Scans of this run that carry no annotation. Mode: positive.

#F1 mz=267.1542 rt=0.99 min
pic 142.1719 / 100
pic 250.0970 / 50
pic 249.1560 / 45
pic 251.1603 / 45
pic 207.0711 / 43
pic 233.0785 / 42
pic 245.0321 / 21
pic 217.1036 / 19
pic 217.0372 / 13

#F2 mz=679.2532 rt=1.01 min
pic 365.1351 / 100
pic 337.1033 / 63
pic 366.1419 / 29
pic 338.1075 / 13
pic 367.1431 / 6
pic 365.0608 / 6

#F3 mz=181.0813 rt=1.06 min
pic 148.9798 / 100
pic 159.9710 / 79
pic 109.0603 / 68
pic 137.1330 / 50

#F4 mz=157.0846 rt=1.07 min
pic 157.0826 / 100
pic 111.0820 / 11
pic 90.9452 / 10

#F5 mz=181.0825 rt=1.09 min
pic 157.9815 / 100
pic 141.9599 / 86
pic 123.0096 / 67
pic 163.1361 / 57
pic 155.0710 / 53
pic 155.0374 / 51
pic 159.9276 / 40

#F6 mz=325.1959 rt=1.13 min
pic 325.1978 / 100
pic 265.2732 / 26
pic 236.1780 / 25
pic 275.1471 / 24
pic 219.0808 / 23
pic 306.0117 / 17
pic 279.0211 / 16
pic 323.0701 / 16
pic 211.9986 / 14
pic 281.0211 / 13
pic 211.9583 / 11

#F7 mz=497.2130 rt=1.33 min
pic 337.1049 / 100
pic 338.1106 / 43
pic 261.1068 / 21
pic 365.1445 / 11
pic 437.1600 / 9
pic 357.2043 / 9
pic 337.0425 / 9
pic 356.2036 / 8
pic 183.0999 / 8
pic 158.0825 / 7
pic 263.0960 / 7
pic 379.0731 / 7
pic 267.1649 / 6
pic 325.2235 / 5
pic 360.1880 / 5
pic 145.0276 / 4
pic 479.2715 / 4
pic 269.1442 / 4

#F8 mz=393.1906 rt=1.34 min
pic 233.0797 / 100
pic 234.0790 / 20
pic 133.0667 / 11
pic 294.0872 / 11
pic 149.0275 / 10
pic 233.0207 / 10
pic 183.0978 / 8
pic 184.0999 / 8
pic 347.1945 / 8
pic 253.0656 / 7
pic 157.0826 / 7
pic 242.0104 / 7
pic 194.9215 / 6
pic 299.0540 / 6
pic 233.9430 / 5

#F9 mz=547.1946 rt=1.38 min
pic 337.1044 / 100
pic 338.1105 / 23
pic 233.0778 / 17
pic 337.0486 / 11
pic 340.0628 / 4
pic 340.0977 / 4
pic 234.0704 / 4
pic 227.0637 / 4
pic 331.1249 / 3
pic 339.0960 / 3
pic 452.9319 / 3
pic 178.9935 / 3
pic 338.0606 / 3
pic 183.1012 / 3
pic 284.0381 / 3

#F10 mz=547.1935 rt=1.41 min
pic 337.1016 / 100
pic 338.1141 / 19
pic 233.0728 / 16
pic 281.0014 / 4
pic 371.0868 / 4
pic 329.9651 / 4

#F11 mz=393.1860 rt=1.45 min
pic 233.0746 / 100
pic 234.0770 / 40
pic 233.0205 / 13
pic 261.1037 / 11
pic 183.1047 / 9
pic 234.0398 / 9
pic 168.0999 / 7
pic 328.1029 / 7
pic 265.0861 / 7
pic 369.1704 / 7
pic 377.1534 / 7
pic 393.1910 / 7
pic 184.0982 / 7
pic 382.8902 / 6
pic 315.0699 / 4
pic 207.0865 / 4
pic 245.0620 / 3
pic 235.7850 / 3

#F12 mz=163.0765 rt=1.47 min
pic 163.0706 / 100

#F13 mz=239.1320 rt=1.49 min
pic 163.0731 / 100
pic 239.1343 / 29
pic 135.1245 / 25
pic 97.0995 / 21
pic 194.9854 / 15
pic 105.0374 / 12
pic 197.1453 / 11

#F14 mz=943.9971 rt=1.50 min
pic 664.3641 / 100
pic 233.0862 / 96
pic 211.0869 / 91
pic 894.8673 / 89
pic 543.1743 / 84
pic 371.0598 / 82
pic 337.0789 / 80
pic 399.0790 / 73
pic 509.9041 / 73
pic 661.0869 / 73
pic 648.9843 / 67
pic 781.3356 / 67
pic 941.9918 / 62
pic 565.9431 / 58
pic 763.8406 / 56
pic 921.8526 / 56
pic 256.9556 / 40
pic 677.9484 / 38

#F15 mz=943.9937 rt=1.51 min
pic 944.0011 / 100
pic 337.0973 / 8
pic 287.0462 / 7
pic 280.9357 / 7
pic 261.1205 / 6
pic 635.2995 / 6
pic 454.9429 / 6
pic 566.9891 / 4
pic 394.9854 / 4
pic 480.3867 / 2
pic 920.5989 / 2

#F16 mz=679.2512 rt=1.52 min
pic 365.1308 / 100
pic 337.1065 / 56
pic 366.1418 / 29
pic 338.1086 / 18
pic 365.0669 / 8
pic 367.1541 / 7
pic 370.1272 / 5
pic 474.9870 / 4
pic 338.0633 / 3
pic 285.0324 / 3
pic 366.4050 / 3

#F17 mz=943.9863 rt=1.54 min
pic 943.9954 / 100
pic 459.1602 / 7
pic 225.1146 / 6
pic 599.2812 / 6
pic 687.1772 / 6
pic 223.0985 / 5
pic 537.1786 / 5
pic 576.6920 / 3
pic 901.9852 / 3
pic 245.8965 / 3
pic 735.2091 / 3
pic 266.8082 / 2
pic 261.1046 / 1

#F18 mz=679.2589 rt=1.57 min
pic 365.1389 / 100
pic 337.0998 / 55
pic 366.1431 / 28
pic 338.1072 / 9
pic 366.1147 / 8
pic 365.0711 / 7
pic 337.0421 / 6
pic 243.1015 / 5
pic 364.9838 / 5
pic 189.1750 / 3

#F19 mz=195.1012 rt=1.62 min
pic 195.0958 / 100
pic 194.1068 / 23
pic 195.0718 / 17

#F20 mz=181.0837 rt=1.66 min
pic 181.0828 / 100
pic 143.9795 / 7
pic 172.0394 / 6
pic 177.9799 / 6
pic 159.9619 / 6

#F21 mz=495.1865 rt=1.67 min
pic 337.1043 / 100
pic 338.1119 / 27
pic 181.0812 / 10
pic 338.0801 / 9
pic 364.1822 / 7
pic 380.2465 / 7
pic 235.0866 / 6
pic 225.0888 / 6
pic 162.0126 / 6
pic 171.9463 / 5
pic 339.0951 / 5
pic 454.3095 / 5
pic 411.2302 / 4
pic 263.1230 / 4
pic 337.8190 / 4
pic 474.1234 / 3
pic 267.0653 / 3

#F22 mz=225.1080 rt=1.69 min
pic 225.1114 / 100
pic 181.0214 / 17
pic 207.0959 / 11
pic 191.0538 / 10
pic 209.1602 / 10
pic 105.0333 / 10
pic 119.0227 / 9
pic 196.9421 / 7

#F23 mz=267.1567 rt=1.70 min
pic 267.1547 / 100
pic 109.1040 / 24
pic 249.0294 / 22
pic 216.0279 / 20
pic 249.1249 / 20
pic 249.0715 / 20
pic 239.0255 / 17
pic 233.1414 / 15
pic 265.1498 / 15
pic 215.0055 / 14
pic 179.8617 / 10

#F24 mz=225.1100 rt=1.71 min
pic 225.1102 / 100
pic 99.0809 / 16
pic 163.1158 / 15
pic 209.1543 / 13
pic 203.1007 / 13
pic 205.0384 / 9
pic 212.9772 / 9
pic 208.1472 / 8
pic 207.0517 / 7

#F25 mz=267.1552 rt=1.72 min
pic 149.0670 / 100
pic 134.0655 / 85
pic 251.1917 / 74
pic 219.0507 / 68
pic 178.9488 / 63

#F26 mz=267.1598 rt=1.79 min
pic 224.1280 / 100
pic 200.0883 / 94
pic 119.0875 / 85
pic 95.0643 / 80
pic 251.1209 / 64
pic 239.1599 / 59
pic 250.1564 / 58
pic 243.0803 / 56
pic 248.0606 / 55
pic 155.0921 / 53
pic 96.9505 / 38

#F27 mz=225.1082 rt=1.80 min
pic 225.1076 / 100
pic 109.0618 / 21
pic 105.0415 / 13
pic 214.0293 / 11
pic 159.9601 / 10
pic 200.9779 / 6

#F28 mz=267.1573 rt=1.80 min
pic 151.0941 / 100
pic 215.0303 / 96
pic 265.1436 / 94
pic 231.0474 / 79
pic 227.0538 / 72
pic 261.0493 / 62

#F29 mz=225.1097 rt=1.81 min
pic 225.1073 / 100
pic 167.0745 / 22
pic 207.1679 / 15
pic 99.0253 / 14
pic 133.0973 / 13
pic 159.9653 / 13
pic 207.1446 / 12
pic 209.0740 / 12
pic 191.0670 / 11
pic 143.1029 / 9
pic 163.1166 / 9

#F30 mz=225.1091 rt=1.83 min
pic 225.1101 / 100
pic 105.0367 / 13
pic 209.1125 / 9
pic 209.0919 / 8
pic 127.1143 / 8
pic 201.0585 / 7
pic 141.9561 / 7
pic 188.9881 / 7

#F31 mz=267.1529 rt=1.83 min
pic 267.1555 / 100
pic 167.0770 / 22
pic 170.8601 / 21
pic 155.1847 / 16
pic 251.1910 / 14
pic 258.0327 / 13
pic 249.1511 / 13
pic 239.1191 / 11
pic 265.1663 / 4

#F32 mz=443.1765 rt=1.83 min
pic 233.0812 / 100
pic 234.0847 / 15
pic 205.0826 / 13
pic 234.0628 / 10
pic 231.0979 / 8
pic 261.0934 / 8
pic 249.0473 / 8
pic 285.0752 / 7
pic 261.1207 / 6
pic 237.0207 / 5
pic 262.1095 / 4

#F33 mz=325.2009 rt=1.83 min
pic 325.1982 / 100
pic 185.1453 / 22
pic 307.0472 / 18
pic 267.2702 / 18
pic 197.0232 / 14
pic 265.2631 / 14
pic 256.0447 / 14
pic 181.0781 / 13
pic 247.2382 / 13
pic 95.0883 / 7
pic 266.7117 / 5

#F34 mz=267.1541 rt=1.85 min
pic 267.1563 / 100
pic 249.1048 / 21
pic 249.1458 / 20
pic 113.9439 / 17
pic 157.1220 / 16
pic 247.2406 / 14
pic 113.0638 / 14
pic 245.0743 / 14
pic 229.0432 / 13
pic 248.2449 / 12
pic 265.1669 / 11
pic 107.9541 / 7

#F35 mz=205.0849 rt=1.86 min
pic 147.0488 / 100
pic 173.0536 / 76
pic 105.0334 / 74
pic 197.0110 / 58
pic 159.0864 / 32
pic 171.0880 / 22

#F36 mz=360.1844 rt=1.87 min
pic 163.0779 / 100
pic 321.1828 / 15
pic 108.9946 / 10
pic 105.0339 / 7
pic 330.0657 / 7
pic 356.9352 / 7

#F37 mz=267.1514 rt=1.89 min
pic 198.0164 / 100
pic 125.1293 / 89
pic 261.0849 / 74
pic 249.1233 / 61
pic 196.0856 / 59
pic 208.0719 / 57
pic 265.1184 / 57
pic 249.0175 / 50
pic 163.0596 / 36

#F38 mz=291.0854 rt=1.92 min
pic 139.0351 / 100
pic 123.0448 / 48
pic 165.0546 / 44
pic 151.0129 / 35
pic 273.0518 / 32
pic 161.0497 / 31
pic 273.0875 / 30
pic 99.1164 / 30
pic 138.9675 / 27
pic 255.1615 / 27
pic 123.0292 / 24
pic 166.0617 / 22
pic 223.1098 / 18
pic 238.9113 / 16
pic 225.1101 / 15
pic 267.8848 / 15
pic 259.1202 / 14

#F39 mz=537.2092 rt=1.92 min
pic 337.1037 / 100
pic 225.1073 / 17
pic 338.1122 / 14
pic 337.0483 / 11
pic 365.1290 / 5
pic 223.0943 / 5
pic 335.1578 / 5
pic 338.0809 / 5
pic 233.0940 / 4
pic 339.1032 / 4
pic 381.0882 / 4
pic 220.9717 / 4
pic 339.0754 / 4
pic 336.9879 / 3
pic 149.0549 / 3
pic 233.0294 / 3
pic 314.1999 / 3

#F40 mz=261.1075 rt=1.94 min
pic 197.0587 / 100
pic 202.1273 / 86
pic 245.0920 / 80
pic 187.1482 / 78
pic 143.1047 / 77
pic 95.0421 / 58
pic 241.2019 / 58
pic 245.2281 / 29

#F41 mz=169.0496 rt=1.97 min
pic 169.0475 / 100
pic 141.0550 / 17
pic 97.0276 / 10
pic 109.0242 / 8
pic 137.0212 / 7
pic 151.0676 / 5
pic 141.0086 / 5

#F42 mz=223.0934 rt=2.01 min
pic 223.0962 / 100
pic 105.0287 / 8
pic 200.1512 / 4
pic 147.9221 / 4
pic 199.9974 / 2

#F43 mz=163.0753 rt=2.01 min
pic 108.0294 / 100
pic 105.0325 / 72
pic 139.9791 / 65

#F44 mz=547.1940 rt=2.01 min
pic 337.1033 / 100
pic 233.0781 / 15
pic 338.1069 / 14
pic 339.1064 / 5

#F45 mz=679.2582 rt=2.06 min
pic 365.1351 / 100
pic 337.1053 / 84
pic 366.1333 / 34
pic 338.1003 / 8
pic 367.1201 / 6
pic 337.0425 / 5
pic 366.0795 / 4
pic 339.1158 / 3

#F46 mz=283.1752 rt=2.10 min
pic 283.1793 / 100
pic 133.0835 / 57
pic 89.0585 / 31
pic 105.0379 / 23
pic 116.0827 / 23
pic 85.0978 / 21
pic 267.1320 / 18
pic 177.1084 / 18
pic 195.1185 / 17
pic 187.9977 / 16
pic 266.2640 / 16
pic 107.0748 / 14
pic 221.1383 / 14
pic 163.0606 / 13
pic 246.2366 / 13
pic 259.0781 / 12
pic 101.0596 / 12
pic 209.0529 / 12

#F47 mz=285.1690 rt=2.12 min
pic 285.1675 / 100
pic 283.1583 / 33
pic 267.1477 / 23
pic 261.1004 / 22
pic 163.1477 / 18
pic 265.2410 / 18
pic 281.0621 / 15
pic 183.0779 / 14
pic 219.1402 / 14
pic 250.0958 / 13
pic 261.0421 / 13
pic 283.1196 / 12
pic 85.0989 / 12
pic 283.1916 / 11
pic 208.1220 / 11
pic 254.0810 / 11
pic 165.1676 / 11
pic 238.1388 / 11

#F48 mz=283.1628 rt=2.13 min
pic 181.1564 / 100
pic 167.1412 / 75
pic 105.0012 / 73
pic 247.2416 / 73
pic 125.0962 / 56
pic 267.1688 / 56
pic 153.0563 / 54
pic 281.1368 / 53
pic 82.9458 / 52
pic 105.0294 / 48
pic 246.2309 / 42
pic 247.2041 / 42
pic 133.0723 / 42
pic 185.1474 / 42
pic 273.1118 / 42
pic 265.1424 / 41
pic 265.2546 / 41
pic 128.1021 / 40

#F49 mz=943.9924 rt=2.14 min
pic 943.9979 / 100
pic 481.5001 / 12
pic 501.1352 / 11
pic 506.1832 / 11
pic 789.9478 / 10
pic 163.0232 / 9
pic 274.1219 / 8
pic 545.9851 / 8
pic 901.9100 / 8
pic 783.0036 / 8
pic 366.1532 / 7
pic 446.9961 / 7
pic 545.9481 / 7
pic 595.1539 / 7
pic 261.0945 / 7
pic 614.1006 / 7
pic 548.9523 / 6
pic 337.2312 / 6

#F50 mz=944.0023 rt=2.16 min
pic 943.9939 / 100
pic 523.9579 / 15
pic 283.1308 / 15
pic 505.1195 / 14
pic 941.0099 / 13
pic 922.9584 / 11
pic 709.2609 / 11
pic 308.9840 / 11
pic 347.1371 / 10
pic 333.1747 / 9
pic 355.1405 / 9
pic 939.3024 / 9
pic 513.1712 / 9
pic 375.0612 / 9
pic 332.9434 / 9
pic 97.0357 / 8
pic 519.1039 / 8
pic 741.3285 / 8

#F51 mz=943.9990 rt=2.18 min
pic 501.0888 / 100
pic 501.1437 / 98
pic 539.1838 / 91
pic 593.1194 / 88
pic 403.1412 / 86
pic 462.8674 / 83
pic 359.9988 / 82
pic 502.1752 / 77
pic 457.9908 / 74
pic 328.9858 / 73
pic 457.1521 / 73
pic 545.9204 / 70
pic 415.1230 / 65
pic 256.0609 / 62
pic 468.1972 / 59
pic 276.1042 / 58
pic 414.8537 / 56
pic 457.0984 / 55

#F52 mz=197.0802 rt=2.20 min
pic 197.0766 / 100
pic 125.0593 / 43
pic 151.0415 / 26
pic 152.0436 / 21
pic 179.0668 / 17
pic 181.0792 / 15
pic 137.0908 / 13
pic 180.0767 / 13
pic 191.9854 / 11
pic 182.0552 / 7

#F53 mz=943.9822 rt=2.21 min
pic 943.9865 / 100
pic 395.4848 / 19
pic 837.6934 / 15
pic 501.1806 / 14
pic 341.9276 / 12
pic 435.1140 / 11
pic 551.0914 / 11
pic 319.0039 / 11
pic 571.1141 / 11
pic 467.2436 / 10
pic 513.1502 / 10
pic 563.9733 / 10
pic 740.0747 / 10
pic 556.1110 / 9
pic 781.0842 / 9
pic 391.0872 / 9
pic 506.1814 / 9
pic 677.9471 / 9

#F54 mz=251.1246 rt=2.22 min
pic 251.1258 / 100
pic 205.1878 / 5
pic 166.0827 / 5
pic 231.0574 / 4
pic 249.1381 / 4
pic 97.1036 / 4
pic 155.0985 / 3
pic 215.0225 / 3
pic 245.1157 / 3
pic 105.0319 / 3
pic 125.0409 / 3
pic 216.0271 / 3
pic 233.0625 / 3
pic 245.9111 / 3
pic 193.0273 / 2
pic 217.1164 / 2
pic 234.1012 / 2
pic 197.1186 / 1

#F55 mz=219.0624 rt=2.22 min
pic 219.0657 / 100
pic 105.0345 / 30
pic 211.0357 / 24
pic 197.0143 / 23
pic 195.0556 / 17
pic 160.9907 / 16
pic 207.0363 / 16
pic 212.9475 / 12
pic 174.0459 / 8
pic 185.9337 / 7
pic 196.9615 / 5

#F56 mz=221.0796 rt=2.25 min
pic 106.0251 / 100
pic 141.0948 / 93
pic 179.1091 / 93
pic 204.1211 / 85

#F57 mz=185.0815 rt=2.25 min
pic 185.0837 / 100
pic 167.1082 / 17
pic 153.9599 / 15
pic 167.0970 / 15
pic 112.9908 / 14
pic 154.0625 / 13
pic 145.1100 / 13
pic 169.0809 / 13
pic 170.0546 / 12
pic 166.0760 / 11
pic 167.0681 / 9
pic 153.0482 / 7

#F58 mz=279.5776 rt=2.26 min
pic 185.0819 / 100
pic 153.0553 / 62
pic 204.0327 / 51
pic 209.0424 / 51
pic 233.0789 / 50
pic 186.0422 / 49
pic 251.0742 / 46
pic 214.0380 / 44
pic 189.0074 / 43
pic 215.0231 / 43
pic 140.9848 / 42
pic 184.0071 / 41
pic 168.0305 / 40
pic 260.9997 / 40
pic 263.0717 / 40
pic 184.9816 / 37
pic 245.2224 / 36
pic 173.0028 / 35

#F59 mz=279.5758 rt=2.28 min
pic 185.0783 / 100
pic 219.0680 / 77
pic 101.0649 / 74
pic 263.0930 / 73
pic 185.0132 / 61
pic 149.0301 / 59
pic 155.9916 / 53
pic 177.1245 / 51
pic 184.0634 / 49
pic 225.1238 / 49
pic 153.0549 / 38
pic 234.1167 / 37
pic 142.9934 / 36
pic 253.0571 / 34
pic 180.0600 / 33
pic 273.1407 / 31
pic 156.1997 / 17

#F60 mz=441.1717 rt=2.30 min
pic 233.0810 / 100
pic 441.1669 / 40
pic 234.0814 / 16
pic 365.1966 / 14
pic 229.0394 / 13
pic 251.1244 / 13
pic 394.1631 / 11
pic 239.0945 / 11
pic 391.1360 / 11
pic 204.0551 / 10
pic 241.0946 / 10
pic 325.0719 / 10
pic 255.0301 / 9
pic 277.1075 / 9
pic 389.0151 / 9
pic 425.0852 / 9
pic 261.0532 / 9
pic 267.1234 / 9

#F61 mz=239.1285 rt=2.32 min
pic 163.0726 / 100
pic 117.0894 / 17
pic 205.1171 / 17
pic 225.0360 / 17
pic 223.1319 / 15
pic 233.0738 / 15
pic 106.0259 / 13
pic 105.0269 / 13
pic 191.0413 / 12
pic 221.1208 / 11
pic 164.0764 / 10
pic 210.9782 / 9
pic 163.0314 / 8
pic 203.0470 / 7

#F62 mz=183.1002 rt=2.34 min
pic 183.0991 / 100
pic 159.9689 / 16
pic 125.0657 / 12
pic 155.0721 / 12
pic 165.0899 / 12
pic 114.9680 / 12
pic 139.0753 / 8
pic 113.9686 / 4

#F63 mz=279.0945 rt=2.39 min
pic 204.0419 / 100
pic 186.0306 / 66
pic 124.0897 / 44
pic 149.0246 / 27
pic 199.0667 / 24
pic 92.0502 / 24
pic 169.0437 / 24
pic 124.0500 / 20
pic 209.0799 / 19
pic 258.9705 / 19
pic 205.0334 / 19
pic 263.1351 / 18
pic 239.1000 / 17
pic 241.0798 / 14
pic 179.0471 / 12
pic 216.9659 / 11
pic 163.8248 / 5
pic 251.1148 / 5

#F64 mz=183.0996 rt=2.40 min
pic 183.0988 / 100
pic 159.9723 / 81
pic 97.9598 / 35
pic 107.0535 / 33
pic 159.9432 / 30
pic 112.9583 / 30
pic 131.9619 / 26
pic 123.0783 / 25
pic 160.9922 / 23
pic 167.0994 / 23
pic 136.0701 / 22
pic 159.9199 / 22
pic 165.0540 / 21
pic 142.9646 / 19
pic 165.0830 / 9
pic 125.0600 / 5

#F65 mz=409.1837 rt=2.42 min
pic 409.1851 / 100
pic 339.2276 / 21
pic 407.1807 / 14
pic 250.0750 / 10
pic 357.2430 / 6
pic 205.0868 / 6
pic 349.1935 / 6
pic 201.0422 / 5
pic 209.0761 / 5
pic 295.1725 / 5
pic 185.0698 / 5
pic 203.0286 / 5
pic 290.0735 / 4
pic 368.3899 / 4
pic 369.1226 / 4
pic 141.0571 / 4
pic 226.1541 / 4
pic 265.0962 / 4

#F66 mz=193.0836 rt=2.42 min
pic 193.0829 / 100
pic 172.0793 / 20
pic 180.0699 / 18
pic 177.1157 / 15
pic 91.0586 / 10

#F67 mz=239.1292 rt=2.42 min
pic 163.0747 / 100
pic 187.0994 / 24
pic 105.0315 / 21
pic 221.0809 / 15
pic 215.0637 / 14
pic 114.0581 / 13
pic 184.0534 / 13
pic 211.1080 / 13
pic 106.0394 / 12
pic 139.0597 / 12
pic 163.0182 / 12
pic 222.1369 / 10
pic 117.0847 / 9
pic 180.0536 / 9
pic 158.1571 / 8
pic 140.0565 / 5

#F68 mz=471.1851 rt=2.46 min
pic 471.1808 / 100
pic 261.1062 / 77
pic 233.0725 / 58
pic 262.1117 / 54
pic 407.1470 / 32
pic 337.0927 / 23
pic 223.1284 / 20
pic 211.0473 / 19
pic 345.1111 / 19
pic 265.1156 / 18
pic 449.1219 / 18
pic 193.0836 / 18
pic 259.0831 / 18
pic 243.0866 / 17
pic 234.0891 / 17
pic 244.1174 / 17
pic 275.9959 / 17
pic 283.1492 / 17

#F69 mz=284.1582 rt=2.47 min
pic 265.1425 / 100
pic 265.2549 / 32
pic 247.2382 / 31
pic 172.0604 / 30
pic 239.1214 / 19
pic 109.1088 / 19
pic 278.0919 / 18
pic 185.1516 / 16
pic 191.0335 / 15
pic 245.2342 / 15
pic 213.1884 / 15
pic 263.1738 / 15
pic 153.1232 / 14
pic 231.1084 / 14
pic 190.1677 / 14
pic 195.1729 / 13
pic 97.1036 / 13
pic 247.1245 / 13

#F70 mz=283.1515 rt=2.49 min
pic 283.1505 / 100
pic 265.1439 / 14
pic 281.1289 / 8
pic 177.1584 / 5
pic 265.2664 / 4
pic 247.2286 / 4
pic 105.0257 / 4
pic 163.0843 / 4
pic 97.0694 / 4
pic 179.0034 / 4
pic 213.1119 / 3
pic 173.1316 / 3
pic 157.1141 / 3
pic 137.1270 / 3
pic 97.0992 / 3
pic 129.0857 / 3
pic 210.1008 / 3
pic 92.0496 / 3

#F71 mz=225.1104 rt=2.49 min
pic 225.1070 / 100
pic 207.1382 / 31
pic 105.0366 / 24
pic 136.1206 / 19
pic 207.1025 / 15
pic 107.0765 / 15
pic 179.1484 / 15
pic 171.1150 / 13
pic 149.1022 / 13
pic 213.0382 / 11
pic 135.1127 / 10
pic 97.0890 / 9
pic 181.0552 / 9
pic 172.9934 / 8
pic 165.1082 / 7
pic 197.0940 / 6
pic 191.1447 / 4

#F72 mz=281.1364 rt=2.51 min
pic 281.1345 / 100
pic 265.1376 / 41
pic 107.0871 / 15
pic 208.1453 / 11
pic 247.1307 / 11
pic 119.0921 / 10
pic 123.1214 / 10
pic 137.0531 / 10
pic 199.1658 / 9
pic 190.0643 / 9
pic 204.0381 / 9
pic 275.0676 / 9
pic 135.1051 / 8
pic 206.0285 / 8
pic 263.1180 / 8
pic 181.0628 / 8
pic 205.0533 / 8
pic 149.0557 / 8

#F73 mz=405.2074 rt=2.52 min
pic 347.1574 / 100
pic 232.1049 / 41
pic 233.0799 / 40
pic 296.9930 / 32
pic 403.1922 / 32
pic 333.0491 / 31
pic 283.0074 / 30
pic 254.1310 / 30
pic 235.0998 / 25
pic 164.0695 / 25
pic 262.0589 / 25
pic 155.1121 / 24
pic 282.0453 / 24
pic 196.0525 / 24
pic 262.0890 / 24
pic 389.1048 / 24
pic 287.1380 / 23
pic 326.1031 / 23

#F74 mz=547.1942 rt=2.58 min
pic 337.1056 / 100
pic 338.1109 / 30
pic 233.0827 / 16
pic 337.0110 / 7
pic 234.0818 / 4
pic 339.1158 / 4
pic 339.0962 / 4

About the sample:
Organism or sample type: Homo sapiens
MS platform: maXis
Study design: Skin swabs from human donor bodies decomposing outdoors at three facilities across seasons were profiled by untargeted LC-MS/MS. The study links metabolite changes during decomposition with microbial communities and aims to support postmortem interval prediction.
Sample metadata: treatment: decomposition of donor body outdoors; extract: 80% methanol; method: reverse phase C18, positive ESI, maXis II; clinical group: deceased; material: skin swab
Data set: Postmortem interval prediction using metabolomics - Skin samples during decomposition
